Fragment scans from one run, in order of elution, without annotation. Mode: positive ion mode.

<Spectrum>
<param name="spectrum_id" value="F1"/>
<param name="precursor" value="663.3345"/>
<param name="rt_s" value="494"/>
<mz>663.3354 661.4114 563.3990 561.3915 543.3907</mz>
<intensity>100 2 3 3 7</intensity>
</Spectrum>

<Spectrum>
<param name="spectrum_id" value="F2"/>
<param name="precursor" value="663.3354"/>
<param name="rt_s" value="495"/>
<mz>663.3338 543.3919</mz>
<intensity>100 4</intensity>
</Spectrum>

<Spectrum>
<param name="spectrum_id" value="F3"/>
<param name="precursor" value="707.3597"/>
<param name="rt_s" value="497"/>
<mz>707.3606 705.4845</mz>
<intensity>100 6</intensity>
</Spectrum>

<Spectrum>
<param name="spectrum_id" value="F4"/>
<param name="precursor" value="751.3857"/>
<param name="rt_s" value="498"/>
<mz>751.3838 650.4433</mz>
<intensity>100 5</intensity>
</Spectrum>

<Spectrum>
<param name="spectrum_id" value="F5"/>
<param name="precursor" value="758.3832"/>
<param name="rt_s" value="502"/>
<mz>758.3825</mz>
<intensity>100</intensity>
</Spectrum>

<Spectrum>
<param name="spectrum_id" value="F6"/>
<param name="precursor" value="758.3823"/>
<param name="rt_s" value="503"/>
<mz>758.3836 281.1466</mz>
<intensity>100 4</intensity>
</Spectrum>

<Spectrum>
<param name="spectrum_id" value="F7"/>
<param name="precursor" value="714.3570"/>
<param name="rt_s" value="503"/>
<mz>714.3561 367.1828 281.1441</mz>
<intensity>100 1 1</intensity>
</Spectrum>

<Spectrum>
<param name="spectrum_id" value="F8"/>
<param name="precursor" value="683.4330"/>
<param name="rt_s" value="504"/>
<mz>683.4331 605.4164</mz>
<intensity>100 4</intensity>
</Spectrum>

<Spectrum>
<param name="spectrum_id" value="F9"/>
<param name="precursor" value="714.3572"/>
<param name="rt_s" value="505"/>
<mz>714.3569 367.1797 281.1468 280.1438</mz>
<intensity>100 2 1 3</intensity>
</Spectrum>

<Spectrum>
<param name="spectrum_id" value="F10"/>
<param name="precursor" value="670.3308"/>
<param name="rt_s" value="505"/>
<mz>670.3312 331.1686 282.1459 281.1454 280.1480</mz>
<intensity>100 1 1 1 1</intensity>
</Spectrum>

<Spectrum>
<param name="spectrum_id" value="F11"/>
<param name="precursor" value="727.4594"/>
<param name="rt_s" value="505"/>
<mz>727.4594</mz>
<intensity>100</intensity>
</Spectrum>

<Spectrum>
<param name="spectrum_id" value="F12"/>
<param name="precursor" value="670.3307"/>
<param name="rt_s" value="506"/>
<mz>670.3304 331.1682 281.1429</mz>
<intensity>100 1 1</intensity>
</Spectrum>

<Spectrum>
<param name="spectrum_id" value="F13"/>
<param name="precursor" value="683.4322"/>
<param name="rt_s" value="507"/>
<mz>683.4338</mz>
<intensity>100</intensity>
</Spectrum>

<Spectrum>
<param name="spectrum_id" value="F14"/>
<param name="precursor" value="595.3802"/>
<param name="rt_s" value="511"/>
<mz>595.3785</mz>
<intensity>100</intensity>
</Spectrum>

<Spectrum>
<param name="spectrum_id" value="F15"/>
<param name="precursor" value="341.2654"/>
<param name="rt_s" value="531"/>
<mz>341.2639 283.2643</mz>
<intensity>100 4</intensity>
</Spectrum>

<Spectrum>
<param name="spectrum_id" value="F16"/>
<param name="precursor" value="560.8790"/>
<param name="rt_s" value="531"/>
<mz>377.2096 333.1855 305.1577 221.1407 188.0998 177.1121 166.0906 155.0987 144.0744 133.0857</mz>
<intensity>38 76 34 40 50 75 60 34 65 100</intensity>
</Spectrum>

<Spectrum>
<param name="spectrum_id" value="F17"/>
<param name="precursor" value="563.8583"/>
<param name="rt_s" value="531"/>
<mz>563.8565 561.3960 188.1050 177.1073 166.0911 133.0886</mz>
<intensity>100 20 6 7 7 9</intensity>
</Spectrum>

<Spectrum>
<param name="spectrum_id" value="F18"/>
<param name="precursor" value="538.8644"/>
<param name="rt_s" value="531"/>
<mz>377.2071 333.1869 283.2611 221.1367 215.1272 210.1151 177.1126 166.0897 144.0757 133.0865</mz>
<intensity>7 8 100 8 65 17 22 19 7 14</intensity>
</Spectrum>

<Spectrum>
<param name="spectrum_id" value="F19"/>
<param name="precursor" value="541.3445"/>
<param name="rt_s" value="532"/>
<mz>541.3439 333.1857 284.2651 283.2614 221.1396 216.1301 215.1269 166.0888 144.0787 133.0884</mz>
<intensity>64 3 16 100 4 13 77 4 3 5</intensity>
</Spectrum>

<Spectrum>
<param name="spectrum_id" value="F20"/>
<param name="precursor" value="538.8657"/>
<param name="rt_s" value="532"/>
<mz>419.2261 377.2146 333.1877 283.2616 221.1374 215.1269 177.1091 166.0892 144.0766 133.0884</mz>
<intensity>5 9 12 96 7 100 22 11 11 13</intensity>
</Spectrum>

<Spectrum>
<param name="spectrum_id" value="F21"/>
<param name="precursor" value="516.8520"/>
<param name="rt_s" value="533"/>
<mz>395.1158 377.2126 375.1896 333.1909 311.2914 289.1626 177.1118 166.0898 144.0774 133.0869</mz>
<intensity>53 92 41 91 67 70 100 81 66 92</intensity>
</Spectrum>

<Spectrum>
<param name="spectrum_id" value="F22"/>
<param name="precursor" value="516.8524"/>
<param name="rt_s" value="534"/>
<mz>378.2241 377.2110 333.1849 311.2915 221.1430 177.1116 166.0893 155.0973 144.0767 133.0854</mz>
<intensity>29 59 30 36 25 47 57 27 100 71</intensity>
</Spectrum>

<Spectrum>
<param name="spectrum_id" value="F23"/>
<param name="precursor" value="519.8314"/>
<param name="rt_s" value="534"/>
<mz>519.8326 517.3644 377.2145 359.2052 289.1584 221.1343 177.1135 162.9900 144.0777 133.0871</mz>
<intensity>100 14 7 8 8 10 8 14 8 10</intensity>
</Spectrum>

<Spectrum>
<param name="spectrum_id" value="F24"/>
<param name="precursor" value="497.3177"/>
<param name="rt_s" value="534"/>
<mz>497.3169 443.2905 377.2153 333.1813 221.1382 177.1129 166.0917 144.0781 133.0872 117.0943</mz>
<intensity>100 3 4 5 5 8 5 8 7 3</intensity>
</Spectrum>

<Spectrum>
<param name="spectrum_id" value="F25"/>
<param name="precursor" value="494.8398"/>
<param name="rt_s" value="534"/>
<mz>481.2634 427.2135 419.2219 377.2065 333.1912 331.1747 221.1388 177.1103 144.0779 133.0866</mz>
<intensity>51 54 45 63 68 43 47 100 95 91</intensity>
</Spectrum>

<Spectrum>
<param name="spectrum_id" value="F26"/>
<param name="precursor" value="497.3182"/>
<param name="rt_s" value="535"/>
<mz>497.3176 427.2049 377.2142 375.1939 333.1867 221.1355 177.1113 166.0884 144.0759 133.0863</mz>
<intensity>100 4 6 3 5 4 6 5 4 9</intensity>
</Spectrum>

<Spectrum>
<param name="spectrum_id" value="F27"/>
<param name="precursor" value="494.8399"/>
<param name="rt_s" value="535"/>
<mz>481.2631 427.2113 377.2139 375.1963 333.1861 289.1597 188.1010 166.0894 144.0768 133.0857</mz>
<intensity>37 32 53 28 41 42 27 31 89 100</intensity>
</Spectrum>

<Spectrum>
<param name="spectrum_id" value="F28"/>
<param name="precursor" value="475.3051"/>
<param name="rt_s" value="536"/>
<mz>475.3036 473.3445 472.3022 377.2133 334.1978 333.1808 289.1585 177.1100 144.0750 133.0858</mz>
<intensity>100 22 7 10 6 9 7 7 9 12</intensity>
</Spectrum>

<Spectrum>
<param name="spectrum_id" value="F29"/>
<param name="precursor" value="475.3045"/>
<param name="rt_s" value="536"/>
<mz>475.3037 473.3417 472.8009 472.2810 333.1858 289.1611 177.1100 166.0892 144.0751 133.0870</mz>
<intensity>100 8 3 4 4 5 8 3 4 8</intensity>
</Spectrum>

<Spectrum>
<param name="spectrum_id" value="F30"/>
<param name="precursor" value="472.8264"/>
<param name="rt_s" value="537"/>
<mz>437.2402 377.2188 334.1857 333.1873 289.1591 221.1403 177.1122 144.0781 133.0868</mz>
<intensity>39 39 29 44 25 22 100 50 74</intensity>
</Spectrum>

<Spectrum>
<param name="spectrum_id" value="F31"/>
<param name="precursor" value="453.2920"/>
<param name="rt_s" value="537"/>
<mz>453.2925 451.2883 437.2383 377.2101 375.2078 333.1901 133.0863</mz>
<intensity>100 7 7 10 8 11 8</intensity>
</Spectrum>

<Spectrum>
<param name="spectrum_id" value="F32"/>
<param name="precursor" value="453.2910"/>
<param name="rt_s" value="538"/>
<mz>453.2885 450.7803 377.2101 337.3000 333.1833 331.1790 289.1591 177.1134 144.0767 133.0857</mz>
<intensity>100 5 4 5 7 4 9 4 6 10</intensity>
</Spectrum>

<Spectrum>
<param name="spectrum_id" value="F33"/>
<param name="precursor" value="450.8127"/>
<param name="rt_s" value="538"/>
<mz>437.2425 333.1841 289.1506 221.1392 177.1151 133.0858</mz>
<intensity>71 85 60 48 100 82</intensity>
</Spectrum>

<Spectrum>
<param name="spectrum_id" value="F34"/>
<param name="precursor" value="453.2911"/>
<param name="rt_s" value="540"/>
<mz>453.2878 338.3112 337.3084</mz>
<intensity>44 5 100</intensity>
</Spectrum>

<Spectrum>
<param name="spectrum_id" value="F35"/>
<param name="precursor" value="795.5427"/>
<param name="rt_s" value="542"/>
<mz>795.5438 133.0776</mz>
<intensity>100 3</intensity>
</Spectrum>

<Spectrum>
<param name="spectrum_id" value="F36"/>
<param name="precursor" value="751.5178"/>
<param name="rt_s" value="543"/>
<mz>751.5181 751.2426</mz>
<intensity>100 1</intensity>
</Spectrum>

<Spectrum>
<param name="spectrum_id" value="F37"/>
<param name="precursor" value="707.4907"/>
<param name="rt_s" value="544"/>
<mz>707.4913 133.0844</mz>
<intensity>100 1</intensity>
</Spectrum>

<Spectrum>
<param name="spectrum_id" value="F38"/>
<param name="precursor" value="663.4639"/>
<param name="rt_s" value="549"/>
<mz>663.4634 661.4069</mz>
<intensity>100 2</intensity>
</Spectrum>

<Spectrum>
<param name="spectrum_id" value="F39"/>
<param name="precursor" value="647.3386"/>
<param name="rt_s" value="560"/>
<mz>647.3400 567.3798 528.3939 527.3924 239.0836</mz>
<intensity>100 2 2 5 2</intensity>
</Spectrum>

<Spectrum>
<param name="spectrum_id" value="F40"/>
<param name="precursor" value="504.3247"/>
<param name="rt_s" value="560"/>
<mz>504.3240 502.3748 501.3723 367.1834 221.1359 166.0883 144.0777 133.0870</mz>
<intensity>100 11 5 5 5 4 4 9</intensity>
</Spectrum>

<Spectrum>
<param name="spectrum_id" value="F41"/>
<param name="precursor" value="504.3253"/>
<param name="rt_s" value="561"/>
<mz>504.3256 501.3775 377.2089 333.1851 144.0775 133.0840</mz>
<intensity>100 10 6 5 12 8</intensity>
</Spectrum>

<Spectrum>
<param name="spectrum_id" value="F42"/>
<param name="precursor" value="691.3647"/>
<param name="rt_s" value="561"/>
<mz>691.3649 571.4241</mz>
<intensity>100 11</intensity>
</Spectrum>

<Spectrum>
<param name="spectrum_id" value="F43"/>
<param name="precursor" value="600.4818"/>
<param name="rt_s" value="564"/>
<mz>600.4836 313.2947 312.2944 311.2933 216.1303 215.1269</mz>
<intensity>25 5 28 100 9 88</intensity>
</Spectrum>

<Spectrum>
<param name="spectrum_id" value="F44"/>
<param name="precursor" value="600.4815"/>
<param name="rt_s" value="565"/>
<mz>600.4813 313.2999 312.2961 311.2924 216.1298 215.1257 125.0937</mz>
<intensity>31 5 27 98 15 100 5</intensity>
</Spectrum>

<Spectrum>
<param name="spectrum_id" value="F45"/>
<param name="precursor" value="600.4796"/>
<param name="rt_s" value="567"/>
<mz>600.4802 312.2971 311.2916 283.2646 216.1305 215.1263 125.1002</mz>
<intensity>21 23 78 7 5 100 7</intensity>
</Spectrum>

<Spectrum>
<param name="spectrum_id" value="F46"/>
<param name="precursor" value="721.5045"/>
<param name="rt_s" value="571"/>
<mz>721.5071</mz>
<intensity>100</intensity>
</Spectrum>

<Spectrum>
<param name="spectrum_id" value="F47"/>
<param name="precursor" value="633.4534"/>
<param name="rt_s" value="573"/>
<mz>633.4525</mz>
<intensity>100</intensity>
</Spectrum>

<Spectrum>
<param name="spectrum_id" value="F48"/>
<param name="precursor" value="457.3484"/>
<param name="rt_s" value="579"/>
<mz>457.3477 340.3291 339.3244</mz>
<intensity>100 3 11</intensity>
</Spectrum>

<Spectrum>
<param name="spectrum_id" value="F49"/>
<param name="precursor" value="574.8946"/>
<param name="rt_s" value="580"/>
<mz>573.3923 377.2129 311.2945 200.1379 177.1097 166.0883 144.0747 133.0872</mz>
<intensity>46 72 48 31 71 68 100 98</intensity>
</Spectrum>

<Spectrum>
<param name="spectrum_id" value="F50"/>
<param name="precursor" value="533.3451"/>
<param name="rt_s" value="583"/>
<mz>533.3456 525.2734 377.2174 333.1847 144.0774 133.0891</mz>
<intensity>100 4 7 9 6 6</intensity>
</Spectrum>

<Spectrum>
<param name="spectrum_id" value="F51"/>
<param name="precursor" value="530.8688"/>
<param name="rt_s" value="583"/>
<mz>525.2873 377.2094 375.1936 333.1874 221.1389 210.1100 177.1109 155.0984 144.0764 133.0856</mz>
<intensity>28 30 36 74 31 28 100 27 32 38</intensity>
</Spectrum>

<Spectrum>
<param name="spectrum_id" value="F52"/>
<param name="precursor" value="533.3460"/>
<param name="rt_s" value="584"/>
<mz>533.3452 523.2744 144.0790 133.0851</mz>
<intensity>100 5 8 8</intensity>
</Spectrum>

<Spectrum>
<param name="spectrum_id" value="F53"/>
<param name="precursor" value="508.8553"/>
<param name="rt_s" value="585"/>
<mz>507.2922 481.2614 427.2901 378.2182 377.2115 331.1663 221.1329 177.1124 144.0755 133.0860</mz>
<intensity>43 31 44 35 33 29 43 69 29 100</intensity>
</Spectrum>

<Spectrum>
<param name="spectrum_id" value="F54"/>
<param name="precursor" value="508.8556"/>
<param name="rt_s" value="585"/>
<mz>507.3042 481.2595 421.2305 377.2098 333.1852 221.1373 188.1049 177.1098 166.0904 144.0795</mz>
<intensity>39 39 31 56 63 28 29 100 38 49</intensity>
</Spectrum>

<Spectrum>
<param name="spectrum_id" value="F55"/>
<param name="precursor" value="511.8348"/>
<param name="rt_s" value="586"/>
<mz>511.8334 377.2147 177.1121 144.0781 133.0901</mz>
<intensity>100 9 8 9 10</intensity>
</Spectrum>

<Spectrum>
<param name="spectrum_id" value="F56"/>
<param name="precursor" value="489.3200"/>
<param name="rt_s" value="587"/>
<mz>489.3196 487.3614 481.2622 377.2097 369.3001 333.1857 177.1107 166.0927 144.0784 133.0898</mz>
<intensity>100 6 9 7 6 8 7 6 8 5</intensity>
</Spectrum>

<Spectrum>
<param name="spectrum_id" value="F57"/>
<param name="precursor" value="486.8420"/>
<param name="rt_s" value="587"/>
<mz>485.3407 481.2646 421.2397 419.2239 377.2099 334.1808 333.1861 177.1116 144.0771 133.0866</mz>
<intensity>55 46 44 32 30 32 46 100 48 87</intensity>
</Spectrum>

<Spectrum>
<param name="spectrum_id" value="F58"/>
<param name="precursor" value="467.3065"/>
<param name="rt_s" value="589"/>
<mz>467.3074 421.2373 331.1786 144.0750</mz>
<intensity>100 9 8 17</intensity>
</Spectrum>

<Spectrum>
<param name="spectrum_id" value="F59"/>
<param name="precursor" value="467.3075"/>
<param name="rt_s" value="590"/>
<mz>467.3054 144.0777</mz>
<intensity>100 10</intensity>
</Spectrum>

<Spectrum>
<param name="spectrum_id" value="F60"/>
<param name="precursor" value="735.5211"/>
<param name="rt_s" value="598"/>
<mz>735.5201</mz>
<intensity>100</intensity>
</Spectrum>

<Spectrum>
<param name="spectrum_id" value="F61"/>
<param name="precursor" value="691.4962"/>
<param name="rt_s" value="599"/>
<mz>691.4971</mz>
<intensity>100</intensity>
</Spectrum>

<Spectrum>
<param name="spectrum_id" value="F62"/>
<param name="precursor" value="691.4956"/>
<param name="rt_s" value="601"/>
<mz>691.4958 177.1095</mz>
<intensity>100 1</intensity>
</Spectrum>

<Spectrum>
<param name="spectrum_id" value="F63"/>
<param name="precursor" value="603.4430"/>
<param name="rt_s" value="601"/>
<mz>603.4429</mz>
<intensity>100</intensity>
</Spectrum>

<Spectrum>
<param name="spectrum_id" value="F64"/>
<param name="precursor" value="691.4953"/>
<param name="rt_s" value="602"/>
<mz>691.4943</mz>
<intensity>100</intensity>
</Spectrum>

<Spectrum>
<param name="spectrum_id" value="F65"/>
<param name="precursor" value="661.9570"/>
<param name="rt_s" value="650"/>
<mz>659.4709 375.1948 333.1791 232.1256 210.1142 177.1118 166.0897 133.0861 102.0697</mz>
<intensity>100 41 38 38 59 72 28 72 29</intensity>
</Spectrum>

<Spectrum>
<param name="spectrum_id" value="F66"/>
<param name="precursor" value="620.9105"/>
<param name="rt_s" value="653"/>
<mz>620.9073 188.0990 144.0747 133.0842</mz>
<intensity>100 6 12 9</intensity>
</Spectrum>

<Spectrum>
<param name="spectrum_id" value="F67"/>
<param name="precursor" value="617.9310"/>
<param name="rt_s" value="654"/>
<mz>615.4460 419.2164 399.2695 221.1351 199.0945 177.1080 175.0995 166.0920 144.0742 133.0869</mz>
<intensity>100 18 18 18 18 23 20 22 42 42</intensity>
</Spectrum>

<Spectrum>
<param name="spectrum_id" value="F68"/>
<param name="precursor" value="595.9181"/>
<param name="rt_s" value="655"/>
<mz>377.2184 331.1739 177.1115 166.0898 144.0753 133.0858</mz>
<intensity>72 52 100 96 56 72</intensity>
</Spectrum>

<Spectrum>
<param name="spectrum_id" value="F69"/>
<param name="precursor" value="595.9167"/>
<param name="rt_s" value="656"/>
<mz>569.3195 529.3685 499.3562 421.2369 377.2121 188.1008 177.1152 144.0768 134.0932 133.0858</mz>
<intensity>21 23 20 30 35 21 27 25 21 100</intensity>
</Spectrum>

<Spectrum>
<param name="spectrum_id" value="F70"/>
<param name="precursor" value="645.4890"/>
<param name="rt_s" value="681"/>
<mz>645.4891 643.4637</mz>
<intensity>100 4</intensity>
</Spectrum>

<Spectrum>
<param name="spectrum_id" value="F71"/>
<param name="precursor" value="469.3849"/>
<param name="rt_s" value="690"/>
<mz>469.3845 283.2585</mz>
<intensity>100 3</intensity>
</Spectrum>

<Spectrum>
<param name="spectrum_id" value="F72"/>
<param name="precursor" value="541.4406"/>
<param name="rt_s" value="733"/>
<mz>541.4399 539.4262</mz>
<intensity>100 15</intensity>
</Spectrum>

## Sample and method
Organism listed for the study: Homo sapiens
Acquired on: maXis
Material: child mattress dust
Health: no asthma
Data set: Mattress Dust
